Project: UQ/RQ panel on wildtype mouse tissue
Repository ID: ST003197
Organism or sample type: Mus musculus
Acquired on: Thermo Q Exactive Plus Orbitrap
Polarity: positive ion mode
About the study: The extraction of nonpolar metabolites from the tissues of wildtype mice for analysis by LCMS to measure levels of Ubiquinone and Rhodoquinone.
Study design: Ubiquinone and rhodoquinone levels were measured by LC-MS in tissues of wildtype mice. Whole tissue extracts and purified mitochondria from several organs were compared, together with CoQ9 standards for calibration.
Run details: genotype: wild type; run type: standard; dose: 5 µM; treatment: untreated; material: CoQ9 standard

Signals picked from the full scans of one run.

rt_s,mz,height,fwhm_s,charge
543,785.574,1.3e4,2,-
543,963.717,1.1e4,7,1
543,950.706,1.0e4,2,-
543,941.726,2.1e4,2,-
543,863.648,1.8e4,4,-
543,657.506,1.4e4,3,-
543,671.469,1.3e4,8,-
543,929.666,1.3e4,1,-
543,786.584,1.1e4,6,-
543,930.691,1.1e4,2,-
543,879.646,2.3e4,2,-
543,916.699,2.0e4,4,-
543,610.596,1.9e4,2,-
543,813.595,1.7e4,2,-
543,799.584,1.4e4,3,-
543,853.609,1.2e4,3,-
543,753.512,1.1e4,1,1
543,945.716,1.1e4,3,1
543,825.600,1.1e4,5,-
543,872.741,1.0e4,6,-
543,855.651,1.6e4,1,1
543,928.715,1.5e4,2,-
543,903.665,1.5e4,1,-
543,902.711,1.1e4,1,-
543,864.653,1.1e4,2,-
543,705.509,1.1e4,2,-
544,811.573,1.6e4,5,-
544,799.576,1.6e4,3,-
544,773.574,1.4e4,12,-
544,774.587,1.3e4,4,-
544,785.596,1.2e4,1,-
544,735.525,1.0e4,2,-
544,967.705,1.0e4,2,-
544,614.485,1.7e4,2,1
544,716.558,1.4e4,1,-
544,899.729,1.2e4,2,-
544,906.673,2.0e4,1,-
544,916.708,1.5e4,2,-
544,703.415,1.5e4,4,-
544,617.469,1.0e4,3,-
544,658.512,1.6e4,12,1
544,837.609,1.3e4,7,-
544,732.556,1.3e4,2,-
544,673.513,1.1e4,3,-
544,704.519,1.1e4,4,-
545,916.692,1.6e4,3,-
545,632.644,1.4e4,1,-
545,744.584,1.1e4,3,-
545,886.704,2.4e4,14,-
545,949.689,1.8e4,5,1
545,880.648,1.7e4,1,-
545,813.615,1.5e4,1,-
545,842.689,1.1e4,9,-
545,819.599,1.3e4,9,-
545,648.465,1.1e4,9,-
545,835.596,1.1e4,3,-
545,924.769,2.0e4,3,-
545,746.559,1.1e4,4,-
545,644.500,2.6e4,70,-
545,610.612,1.6e4,2,-
545,633.453,1.3e4,3,-
545,963.708,1.1e4,2,-
546,614.492,1.4e4,1,-
546,801.607,1.6e4,2,-
546,732.546,1.4e4,6,-
546,813.606,1.4e4,5,-
546,788.607,1.3e4,4,-
546,735.528,1.0e4,3,-
546,887.697,2.3e4,7,-
546,713.442,2.0e4,15,-
546,639.413,1.9e4,9,-
546,929.680,1.8e4,3,-
546,863.649,1.7e4,3,-
546,837.594,1.5e4,1,-
546,632.637,1.5e4,31,-
546,729.423,1.5e4,1,-
546,947.696,1.4e4,2,1
546,776.573,1.3e4,10,-
546,890.683,1.2e4,5,-
546,928.720,1.2e4,5,-
546,944.723,1.2e4,14,-
546,759.566,1.1e4,3,-
546,621.437,2.6e4,15,-
546,649.448,2.1e4,26,-
546,941.726,2.0e4,5,-
546,677.478,1.8e4,2,-
546,710.513,1.2e4,23,-
546,705.519,1.1e4,2,-
546,840.679,1.1e4,2,-
546,789.600,1.1e4,4,-
546,796.551,1.1e4,4,-
546,757.578,1.0e4,2,-
546,839.665,1.5e4,5,1
546,721.501,1.4e4,39,-
546,838.627,1.2e4,3,-
546,856.658,1.2e4,9,-
546,729.407,1.2e4,1,-
546,857.671,1.6e4,2,-
546,827.610,1.3e4,5,-
547,940.748,1.8e4,4,-
547,841.689,1.7e4,7,-
547,941.738,1.6e4,1,-
547,629.481,1.4e4,2,-
547,855.651,1.3e4,2,-
547,945.710,1.2e4,3,1
547,821.609,1.2e4,3,-
547,648.472,1.1e4,2,-
547,793.581,1.2e4,4,-
547,872.744,1.1e4,2,-
547,613.623,1.8e4,2,-
547,926.691,1.5e4,3,-
547,901.694,1.2e4,2,-
548,903.649,1.3e4,3,-
548,880.628,1.3e4,3,-
548,796.538,1.2e4,3,-
548,730.565,1.2e4,11,-
548,673.497,1.1e4,2,-
548,617.467,1.0e4,2,-
548,647.472,2.0e4,10,-
548,614.488,1.5e4,4,-
548,797.552,1.0e4,1,-
548,688.529,1.7e4,7,-
548,687.441,1.5e4,1,-
548,633.454,1.5e4,10,-
548,729.426,1.3e4,2,-
548,842.697,1.2e4,2,-
548,827.608,1.1e4,1,-
548,645.496,1.1e4,1,-
548,677.480,1.9e4,5,-
549,799.588,1.6e4,2,1
549,661.499,1.3e4,2,-
549,901.690,1.1e4,1,-
549,924.761,2.1e4,3,-
549,932.687,1.7e4,6,-
549,785.574,1.5e4,4,-
549,837.596,1.3e4,2,-
549,810.568,1.2e4,8,-
549,945.718,1.2e4,2,-
549,689.518,1.0e4,9,-
549,906.666,1.9e4,5,-
549,949.687,1.6e4,1,-
549,688.529,1.6e4,2,-
549,839.667,1.5e4,2,-
549,797.570,1.1e4,2,-
549,728.468,1.1e4,18,-
549,942.728,1.1e4,9,-
549,947.698,1.5e4,2,1
549,751.526,1.3e4,10,-
549,744.579,1.1e4,6,-
549,703.416,1.8e4,2,-
549,940.739,1.7e4,2,-
549,929.687,1.7e4,1,-
549,903.670,1.5e4,1,-
549,767.534,1.3e4,14,-
549,777.576,1.3e4,1,-
549,774.582,1.3e4,7,-
549,890.671,1.3e4,2,-
549,776.574,1.2e4,10,-
550,793.576,1.2e4,5,-
550,753.518,1.1e4,5,-
550,691.499,1.0e4,4,-
550,633.460,1.4e4,2,-
550,801.607,1.7e4,3,-
550,963.723,1.3e4,13,-
550,835.590,1.2e4,5,-
550,789.602,1.2e4,2,-
550,749.537,1.1e4,6,-
550,842.682,1.0e4,6,-
550,767.544,1.0e4,2,-
550,880.647,1.2e4,3,-
550,950.686,1.1e4,3,-
551,924.776,2.3e4,2,-
551,870.731,2.2e4,1,-
551,916.694,2.0e4,6,-
551,614.811,1.9e4,7,-
551,837.611,1.2e4,2,-
551,833.438,1.1e4,17,-
551,967.707,1.1e4,4,-
551,821.597,1.1e4,2,-
551,827.624,1.1e4,1,-
551,707.476,1.0e4,2,-
551,952.719,1.0e4,1,-
551,887.695,2.4e4,4,-
551,925.703,2.4e4,8,-
551,906.667,2.2e4,1,-
551,951.697,1.9e4,3,-
551,857.666,1.8e4,6,-
551,863.645,1.8e4,4,1
551,813.616,1.5e4,2,1
551,787.581,1.5e4,2,-
551,872.753,1.4e4,3,-
551,953.724,1.5e4,4,-
551,732.551,1.3e4,1,-
551,757.581,1.1e4,3,-
551,648.465,1.1e4,6,-
551,825.598,1.2e4,2,-
551,770.607,1.1e4,5,-
551,610.597,1.9e4,10,-
551,810.569,1.0e4,1,-
551,614.490,1.6e4,3,-
